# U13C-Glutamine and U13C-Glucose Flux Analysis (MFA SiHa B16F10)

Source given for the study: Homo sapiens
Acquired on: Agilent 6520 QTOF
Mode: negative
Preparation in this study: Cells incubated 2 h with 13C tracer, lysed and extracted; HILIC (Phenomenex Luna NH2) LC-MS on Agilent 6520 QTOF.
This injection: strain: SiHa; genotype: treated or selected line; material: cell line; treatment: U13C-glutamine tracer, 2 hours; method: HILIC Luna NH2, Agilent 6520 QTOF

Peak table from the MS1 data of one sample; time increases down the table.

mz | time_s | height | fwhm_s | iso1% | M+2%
448.304 | 421 | 1.1e3 | 17 | - | -
197.019 | 422 | 1.3e3 | 24 | - | -
854.562 | 423 | 1.2e3 | 27 | - | -
115.075 | 423 | 1.1e3 | 65 | - | -
212.076 | 423 | 9.9e2 | 7 | - | -
832.513 | 424 | 3.1e3 | 25 | 61 | -
598.530 | 424 | 1.8e3 | 34 | - | -
699.500 | 424 | 1.5e3 | 54 | - | -
575.484 | 425 | 1.8e3 | 36 | - | -
393.142 | 425 | 1.5e3 | 20 | 38 | -
193.053 | 426 | 3.2e3 | 221 | - | -
291.097 | 426 | 1.7e3 | 22 | - | -
296.002 | 426 | 1.1e3 | 18 | - | -
439.174 | 426 | 1.1e3 | 34 | - | -
345.133 | 428 | 2.8e3 | 7 | - | -
847.605 | 429 | 2.4e3 | 65 | - | -
538.511 | 429 | 1.5e3 | 40 | - | -
284.266 | 429 | 1.5e3 | 176 | - | -
334.141 | 429 | 9.9e2 | 21 | - | -
438.172 | 430 | 3.0e3 | 50 | - | -
597.528 | 430 | 2.8e3 | 36 | - | -
177.041 | 430 | 2.0e3 | 84 | - | -
256.235 | 430 | 1.4e3 | 112 | - | -
354.034 | 431 | 2.0e3 | 24 | - | -
537.507 | 432 | 2.6e3 | 38 | - | -
173.093 | 432 | 2.1e3 | 35 | - | -
640.224 | 432 | 1.4e3 | 38 | - | -
806.503 | 432 | 1.3e3 | 20 | 56 | -
186.972 | 432 | 1.2e3 | 65 | - | -
275.106 | 433 | 1.6e3 | 26 | - | -
421.078 | 434 | 1.2e3 | 29 | - | -
601.234 | 434 | 1.1e3 | 59 | - | -
822.581 | 435 | 1.6e3 | 58 | - | -
361.134 | 435 | 1.5e3 | 29 | - | -
389.307 | 435 | 1.5e3 | 108 | - | -
386.816 | 435 | 1.1e3 | 44 | - | -
940.647 | 436 | 2.6e3 | 43 | - | -
242.174 | 437 | 2.1e3 | 22 | - | -
782.496 | 437 | 1.3e3 | 22 | - | -
384.125 | 438 | 1.7e3 | 55 | - | -
189.111 | 438 | 1.1e3 | 13 | - | -
354.032 | 439 | 2.5e3 | 47 | 25 | 13
141.015 | 439 | 1.7e3 | 92 | - | -
295.998 | 439 | 1.4e3 | 51 | - | -
941.648 | 439 | 1.0e3 | 21 | - | -
280.026 | 440 | 1.9e3 | 48 | - | -
289.058 | 440 | 1.6e3 | 26 | 32 | -
212.076 | 440 | 1.5e3 | 19 | - | -
174.059 | 440 | 1.2e3 | 31 | - | -
161.044 | 440 | 1.0e3 | 17 | - | -
235.180 | 441 | 2.5e3 | 84 | - | -
236.092 | 441 | 1.2e3 | 17 | - | -
199.168 | 441 | 9.9e2 | 77 | - | -
218.022 | 442 | 2.4e3 | 65 | - | -
272.101 | 442 | 1.6e3 | 78 | - | -
838.546 | 444 | 1.0e3 | 12 | - | -
767.541 | 445 | 2.8e3 | 62 | - | -
276.053 | 445 | 1.5e3 | 9 | - | -
361.139 | 446 | 1.7e3 | 16 | - | -
378.098 | 447 | 9.8e2 | 46 | - | -
466.176 | 448 | 1.8e3 | 55 | - | -
247.041 | 448 | 1.2e3 | 8 | - | -
202.104 | 449 | 2.9e3 | 25 | - | -
157.086 | 449 | 2.0e3 | 78 | - | -
296.001 | 449 | 1.2e3 | 13 | - | -
209.067 | 449 | 1.1e3 | 24 | - | -
143.070 | 449 | 1.0e3 | 27 | - | -
448.304 | 450 | 2.5e3 | 25 | 46 | -
744.543 | 450 | 2.2e3 | 71 | 39 | -
93.034 | 450 | 2.1e3 | 68 | - | -
276.058 | 450 | 1.5e3 | 22 | - | -
212.078 | 450 | 1.2e3 | 8 | - | -
822.558 | 451 | 1.1e3 | 6 | - | -
479.173 | 452 | 1.6e3 | 38 | - | -
618.430 | 453 | 3.0e3 | 22 | - | -
451.162 | 453 | 1.1e3 | 61 | 46 | -
156.944 | 453 | 1.0e3 | 27 | - | -
158.082 | 454 | 1.9e3 | 25 | - | -
173.096 | 454 | 1.6e3 | 24 | - | -
616.428 | 455 | 2.4e3 | 21 | - | -
275.104 | 455 | 1.5e3 | 39 | - | -
147.059 | 455 | 1.0e3 | 9 | - | -
117.056 | 456 | 2.5e3 | 19 | - | -
619.432 | 456 | 1.2e3 | 18 | - | -
617.439 | 456 | 1.1e3 | 14 | - | -
966.662 | 457 | 1.4e3 | 47 | - | -
171.136 | 457 | 1.3e3 | 23 | - | -
148.041 | 457 | 1.2e3 | 13 | - | -
485.081 | 459 | 1.7e3 | 20 | 34 | 96
227.201 | 459 | 1.6e3 | 9 | - | -
393.145 | 460 | 1.2e3 | 18 | - | -
262.069 | 461 | 2.8e3 | 70 | - | -
718.517 | 462 | 1.4e3 | 24 | - | -
419.956 | 462 | 9.8e2 | 12 | - | -
131.071 | 463 | 1.1e3 | 10 | - | -
699.493 | 463 | 1.0e3 | 12 | - | -
352.093 | 464 | 1.0e3 | 8 | - | -
281.246 | 465 | 1.2e3 | 33 | - | -
773.521 | 465 | 1.1e3 | 39 | - | -
168.070 | 465 | 1.0e3 | 19 | - | -
808.524 | 465 | 1.0e3 | 14 | - | -
158.080 | 466 | 1.9e3 | 15 | - | -
291.096 | 466 | 9.9e2 | 8 | - | -
177.035 | 467 | 2.1e3 | 11 | - | -
361.135 | 467 | 1.9e3 | 28 | - | -
289.056 | 467 | 1.9e3 | 16 | - | -
147.063 | 470 | 2.4e3 | 29 | - | -
120.039 | 470 | 1.7e3 | 46 | - | -
212.076 | 470 | 1.2e3 | 29 | - | -
497.202 | 471 | 2.8e3 | 43 | 38 | -
965.659 | 471 | 2.3e3 | 55 | - | -
772.519 | 471 | 1.9e3 | 38 | - | -
393.139 | 471 | 1.5e3 | 47 | - | -
280.116 | 471 | 1.2e3 | 16 | - | -
884.588 | 471 | 1.2e3 | 53 | - | -
152.001 | 472 | 2.2e3 | 29 | - | -
286.099 | 472 | 1.7e3 | 110 | - | -
220.062 | 472 | 1.3e3 | 27 | - | -
600.228 | 473 | 1.2e3 | 8 | - | -
419.960 | 473 | 1.1e3 | 21 | - | -
442.141 | 474 | 1.4e3 | 29 | - | -
443.135 | 474 | 1.4e3 | 11 | - | -
191.054 | 474 | 1.2e3 | 28 | - | -
909.602 | 475 | 2.3e3 | 43 | - | -
724.526 | 476 | 2.8e3 | 102 | 61 | -
343.036 | 477 | 3.3e3 | 31 | 22 | -
883.585 | 477 | 1.9e3 | 54 | - | -
277.084 | 477 | 1.3e3 | 9 | - | -
839.561 | 478 | 2.3e3 | 37 | - | -
747.513 | 478 | 1.1e3 | 17 | - | -
824.543 | 479 | 1.4e3 | 40 | - | -
966.659 | 479 | 1.0e3 | 9 | - | -
763.522 | 480 | 1.5e3 | 26 | - | -
372.150 | 480 | 1.0e3 | 20 | - | -
734.495 | 481 | 3.3e3 | 34 | 49 | 14
321.106 | 481 | 2.5e3 | 26 | - | -
746.512 | 481 | 2.0e3 | 35 | - | -
910.604 | 481 | 1.4e3 | 44 | 59 | -
251.020 | 481 | 1.1e3 | 22 | - | -
241.116 | 482 | 1.3e3 | 9 | - | -
417.999 | 482 | 1.2e3 | 31 | - | -
337.077 | 482 | 1.1e3 | 25 | - | -
143.106 | 482 | 1.0e3 | 29 | - | -
385.085 | 483 | 2.6e3 | 36 | - | -
120.042 | 484 | 1.7e3 | 30 | - | -
246.134 | 485 | 1.8e3 | 21 | - | -
281.019 | 485 | 1.2e3 | 29 | - | -
521.032 | 486 | 2.1e3 | 20 | - | -
260.070 | 486 | 1.9e3 | 49 | - | -
241.118 | 486 | 1.5e3 | 5 | - | -
262.066 | 487 | 1.3e3 | 10 | - | -
188.093 | 487 | 1.2e3 | 28 | - | -
272.102 | 487 | 1.0e3 | 4 | - | -
298.113 | 488 | 1.1e3 | 14 | - | -
800.543 | 489 | 3.0e3 | 42 | - | -
275.099 | 489 | 1.4e3 | 9 | - | -
870.626 | 489 | 1.3e3 | 46 | - | -
434.126 | 489 | 1.3e3 | 26 | - | -
859.615 | 489 | 1.0e3 | 44 | - | -
265.046 | 490 | 3.2e3 | 28 | - | -
775.534 | 490 | 2.7e3 | 46 | - | -
215.033 | 490 | 2.5e3 | 27 | - | -
289.059 | 490 | 1.7e3 | 21 | - | -
272.099 | 490 | 1.2e3 | 21 | - | -
392.289 | 490 | 9.8e2 | 45 | - | -
79.957 | 491 | 1.4e3 | 26 | - | -
628.175 | 491 | 1.2e3 | 45 | - | -
288.974 | 491 | 1.0e3 | 19 | - | -
537.006 | 491 | 1.0e3 | 18 | - | -
419.957 | 492 | 1.0e3 | 9 | - | -
259.091 | 493 | 1.4e3 | 4 | - | -
801.547 | 493 | 1.4e3 | 43 | - | -
746.527 | 494 | 1.8e3 | 15 | - | -
187.105 | 494 | 1.4e3 | 18 | - | -
292.053 | 494 | 1.2e3 | 12 | - | -
174.954 | 494 | 1.1e3 | 9 | - | -
140.031 | 495 | 1.2e3 | 35 | - | -
833.599 | 495 | 1.1e3 | 56 | - | -
750.542 | 496 | 3.1e3 | 88 | - | -
776.559 | 496 | 1.7e3 | 115 | 48 | -
444.070 | 496 | 1.1e3 | 12 | - | -
289.055 | 498 | 1.4e3 | 10 | - | -
345.095 | 498 | 1.4e3 | 12 | - | -
747.528 | 498 | 1.2e3 | 22 | - | -
826.558 | 498 | 1.1e3 | 48 | - | -
751.545 | 499 | 1.6e3 | 83 | - | -
909.628 | 499 | 1.2e3 | 13 | 76 | -
330.125 | 500 | 3.2e3 | 25 | - | -
701.529 | 500 | 2.7e3 | 65 | - | -
353.134 | 500 | 1.9e3 | 32 | 26 | -
869.649 | 500 | 1.1e3 | 10 | - | -
313.049 | 501 | 3.2e3 | 20 | - | -
331.124 | 501 | 1.5e3 | 41 | - | -
778.585 | 501 | 1.1e3 | 14 | - | -
307.091 | 502 | 2.2e3 | 21 | - | -
324.042 | 502 | 1.7e3 | 20 | - | -
275.093 | 502 | 1.2e3 | 7 | - | -
187.106 | 502 | 1.2e3 | 20 | - | -
935.661 | 502 | 1.1e3 | 25 | - | -
407.176 | 503 | 2.5e3 | 22 | - | -
362.147 | 503 | 1.9e3 | 19 | - | -
172.059 | 504 | 3.4e3 | 19 | - | -
318.128 | 504 | 3.1e3 | 16 | - | -
281.081 | 504 | 1.2e3 | 10 | - | -
702.532 | 504 | 1.1e3 | 15 | - | -
375.153 | 505 | 1.3e3 | 47 | - | -
322.139 | 505 | 1.1e3 | 10 | - | -
574.494 | 506 | 1.3e3 | 55 | - | -
444.128 | 506 | 1.2e3 | 11 | - | -
232.080 | 506 | 1.2e3 | 30 | - | -
334.108 | 506 | 1.2e3 | 9 | - | -
292.111 | 507 | 1.0e3 | 8 | - | -
636.211 | 508 | 1.4e3 | 95 | - | -
276.055 | 508 | 1.1e3 | 4 | - | -
322.131 | 508 | 1.1e3 | 19 | - | -
245.093 | 509 | 1.1e3 | 14 | - | -
331.111 | 511 | 1.3e3 | 6 | - | -
278.110 | 511 | 1.3e3 | 6 | - | -
248.046 | 511 | 1.2e3 | 8 | - | -
805.603 | 512 | 1.7e3 | 67 | - | -
802.586 | 512 | 1.2e3 | 42 | - | -
120.045 | 512 | 1.2e3 | 11 | - | -
203.021 | 512 | 1.1e3 | 13 | - | -
181.964 | 513 | 1.6e3 | 17 | - | -
211.072 | 513 | 1.2e3 | 7 | - | -
576.496 | 513 | 9.9e2 | 30 | - | -
637.207 | 514 | 1.3e3 | 83 | - | -
263.055 | 514 | 1.3e3 | 5 | - | -
820.565 | 515 | 3.2e3 | 78 | - | -
242.078 | 515 | 2.1e3 | 47 | - | -
806.592 | 516 | 1.3e3 | 32 | - | -
204.066 | 516 | 1.0e3 | 12 | - | -
147.064 | 517 | 1.0e3 | 7 | - | -
444.132 | 518 | 1.6e3 | 10 | - | -
369.239 | 518 | 1.2e3 | 31 | 30 | -
275.103 | 518 | 9.9e2 | 4 | - | -
331.106 | 519 | 1.1e3 | 8 | - | -
832.598 | 519 | 9.8e2 | 56 | - | -
118.149 | 520 | 1.3e3 | 11 | - | -
297.069 | 520 | 1.2e3 | 17 | - | -
726.542 | 521 | 2.8e3 | 89 | - | -
292.071 | 521 | 2.5e3 | 53 | - | -
143.106 | 521 | 1.3e3 | 40 | - | -
846.591 | 523 | 1.8e3 | 18 | - | -
278.113 | 523 | 1.2e3 | 23 | - | -
779.579 | 523 | 1.1e3 | 27 | - | -
327.027 | 524 | 1.6e3 | 17 | - | -
635.208 | 525 | 2.3e3 | 96 | - | -
519.111 | 526 | 1.3e3 | 92 | - | -
284.266 | 526 | 9.9e2 | 19 | - | -
804.598 | 527 | 3.2e3 | 87 | - | -
822.563 | 527 | 1.5e3 | 73 | - | -
465.168 | 527 | 1.2e3 | 26 | - | -
691.976 | 527 | 1.1e3 | 16 | - | -
289.064 | 527 | 1.1e3 | 17 | - | -
276.050 | 529 | 1.4e3 | 23 | 31 | -
245.094 | 530 | 1.5e3 | 38 | - | -
263.049 | 531 | 1.4e3 | 6 | - | -
331.100 | 531 | 1.3e3 | 19 | - | -
339.116 | 531 | 9.9e2 | 11 | - | -
203.018 | 532 | 1.4e3 | 35 | - | -
752.544 | 532 | 1.2e3 | 59 | - | -
778.565 | 533 | 2.3e3 | 62 | 49 | -
389.122 | 533 | 1.4e3 | 9 | - | -
372.145 | 533 | 1.1e3 | 40 | - | -
327.026 | 535 | 1.8e3 | 19 | - | -
290.065 | 536 | 1.0e3 | 22 | - | -
347.090 | 537 | 1.4e3 | 25 | - | -
248.040 | 538 | 1.9e3 | 15 | - | -
571.495 | 538 | 1.7e3 | 52 | - | -
760.516 | 538 | 1.2e3 | 27 | - | -
226.004 | 540 | 1.2e3 | 7 | - | -
326.034 | 540 | 1.1e3 | 23 | - | -
754.550 | 543 | 3.0e3 | 67 | - | -
347.093 | 543 | 1.3e3 | 5 | - | -
795.551 | 544 | 1.6e3 | 35 | - | -
226.007 | 544 | 1.4e3 | 60 | - | -
444.131 | 544 | 1.3e3 | 20 | - | -
846.571 | 545 | 2.0e3 | 59 | - | -
821.568 | 545 | 1.9e3 | 72 | - | -
727.544 | 545 | 1.5e3 | 80 | - | -
810.552 | 545 | 1.2e3 | 71 | 48 | -
796.547 | 546 | 1.5e3 | 80 | - | -
259.919 | 546 | 1.2e3 | 20 | - | -
755.554 | 548 | 1.5e3 | 61 | - | -
390.125 | 548 | 1.0e3 | 13 | - | -
132.011 | 549 | 1.6e3 | 48 | - | -
330.080 | 549 | 1.2e3 | 9 | - | -
847.582 | 549 | 1.2e3 | 46 | - | -
405.150 | 550 | 1.2e3 | 24 | - | -
174.086 | 551 | 2.6e3 | 66 | - | -
289.079 | 551 | 1.0e3 | 7 | - | -
795.551 | 553 | 1.8e3 | 42 | - | -
304.063 | 553 | 1.6e3 | 62 | - | -
120.040 | 554 | 1.7e3 | 109 | - | -
324.043 | 554 | 1.5e3 | 14 | - | -
131.075 | 555 | 2.7e3 | 66 | - | -
541.136 | 555 | 2.5e3 | 55 | - | -
444.131 | 555 | 1.1e3 | 7 | - | -
132.170 | 556 | 1.2e3 | 17 | - | -
217.030 | 557 | 2.5e3 | 67 | - | -
756.552 | 557 | 1.6e3 | 67 | - | -
730.550 | 557 | 1.1e3 | 64 | - | -
381.104 | 558 | 1.5e3 | 25 | - | -
271.152 | 558 | 1.2e3 | 47 | - | -
807.583 | 559 | 1.4e3 | 32 | - | -
224.010 | 561 | 3.1e3 | 81 | - | -
203.022 | 561 | 1.5e3 | 13 | - | -
309.084 | 561 | 1.1e3 | 14 | - | -
267.992 | 561 | 1.0e3 | 26 | - | -
540.141 | 562 | 1.6e3 | 49 | - | -
324.047 | 562 | 1.1e3 | 17 | - | -
306.070 | 563 | 1.1e3 | 20 | - | -
372.135 | 563 | 1.1e3 | 35 | - | -
701.191 | 564 | 1.1e3 | 34 | - | -
257.923 | 564 | 1.0e3 | 65 | - | -
248.043 | 566 | 2.3e3 | 50 | - | -
330.084 | 566 | 1.3e3 | 33 | - | -
982.997 | 567 | 2.7e3 | 92 | - | -
210.931 | 568 | 1.3e3 | 45 | - | -
763.532 | 568 | 1.0e3 | 63 | - | -
333.107 | 568 | 1.0e3 | 21 | - | -
347.092 | 570 | 1.8e3 | 16 | - | -
317.095 | 570 | 1.3e3 | 25 | - | -
328.151 | 571 | 2.8e3 | 21 | - | -
312.907 | 571 | 1.7e3 | 42 | - | -
278.113 | 571 | 1.4e3 | 35 | - | -
232.924 | 571 | 1.4e3 | 27 | - | -
265.997 | 571 | 1.2e3 | 44 | - | -
250.049 | 571 | 1.1e3 | 8 | - | -
794.548 | 572 | 3.2e3 | 78 | - | -
806.582 | 572 | 2.9e3 | 58 | 53 | -
809.570 | 572 | 1.5e3 | 63 | - | -
752.551 | 572 | 1.0e3 | 35 | - | -
367.242 | 573 | 3.2e3 | 85 | 30 | -
442.134 | 573 | 3.2e3 | 92 | - | -
208.933 | 573 | 3.0e3 | 61 | - | -
768.548 | 573 | 1.6e3 | 211 | - | -
701.188 | 573 | 1.2e3 | 25 | 38 | -
297.027 | 573 | 1.1e3 | 27 | - | -
128.036 | 574 | 2.5e3 | 68 | - | -
347.089 | 574 | 2.0e3 | 39 | - | -
390.130 | 574 | 1.4e3 | 23 | - | -
226.008 | 574 | 1.4e3 | 25 | - | -
210.930 | 574 | 1.3e3 | 12 | - | -
808.569 | 575 | 2.8e3 | 65 | - | -
958.971 | 575 | 2.2e3 | 46 | 27 | -
330.918 | 575 | 1.8e3 | 64 | - | -
339.034 | 575 | 1.5e3 | 76 | - | -
292.072 | 575 | 1.1e3 | 10 | - | -
331.099 | 576 | 2.0e3 | 12 | - | -
388.131 | 576 | 2.0e3 | 67 | - | -
332.086 | 576 | 1.2e3 | 34 | - | -
415.170 | 576 | 1.0e3 | 34 | - | -
373.124 | 576 | 1.0e3 | 13 | - | -
316.065 | 576 | 1.0e3 | 18 | - | -
217.113 | 577 | 1.6e3 | 18 | - | -
364.125 | 577 | 1.2e3 | 37 | - | -
392.960 | 577 | 1.1e3 | 18 | - | -
283.089 | 577 | 1.0e3 | 4 | - | -
391.126 | 577 | 9.8e2 | 19 | - | -
304.088 | 578 | 2.4e3 | 9 | - | -
329.093 | 578 | 2.2e3 | 81 | - | -
344.087 | 578 | 1.9e3 | 15 | - | -
369.239 | 578 | 1.4e3 | 44 | - | -
297.031 | 578 | 1.1e3 | 20 | - | -
300.037 | 579 | 2.9e3 | 13 | - | -
413.058 | 579 | 1.5e3 | 18 | - | -
144.049 | 579 | 1.4e3 | 12 | - | -
236.063 | 579 | 1.3e3 | 6 | - | -
387.065 | 579 | 1.2e3 | 18 | - | -
503.171 | 579 | 1.1e3 | 18 | - | -
300.990 | 579 | 1.1e3 | 12 | - | -
116.026 | 579 | 9.9e2 | 5 | - | -
308.086 | 580 | 1.9e3 | 17 | - | -
840.571 | 581 | 1.8e3 | 84 | - | -
288.069 | 581 | 1.7e3 | 18 | - | -
332.078 | 581 | 1.3e3 | 17 | - | -
776.904 | 581 | 1.1e3 | 14 | - | -
303.079 | 581 | 1.0e3 | 22 | - | -
205.016 | 581 | 9.8e2 | 19 | - | -
181.050 | 582 | 2.9e3 | 16 | - | -
114.024 | 582 | 2.8e3 | 10 | - | -
130.051 | 582 | 2.4e3 | 13 | - | -
418.090 | 582 | 1.0e3 | 11 | - | -
269.979 | 583 | 3.2e3 | 16 | - | -
419.087 | 583 | 3.1e3 | 15 | - | -
192.998 | 583 | 2.8e3 | 17 | - | -
287.988 | 583 | 2.4e3 | 14 | - | -
89.025 | 583 | 2.0e3 | 18 | - | -
525.291 | 583 | 1.3e3 | 13 | - | -
148.990 | 584 | 2.1e3 | 15 | - | -
272.127 | 584 | 1.5e3 | 15 | - | -
279.065 | 584 | 1.4e3 | 13 | - | -
252.964 | 585 | 1.1e3 | 16 | - | -
802.562 | 586 | 2.3e3 | 37 | 48 | -
1010.027 | 586 | 2.2e3 | 16 | - | -
263.161 | 586 | 1.8e3 | 22 | - | -
775.905 | 586 | 1.3e3 | 19 | 81 | -
404.080 | 586 | 1.1e3 | 5 | - | -
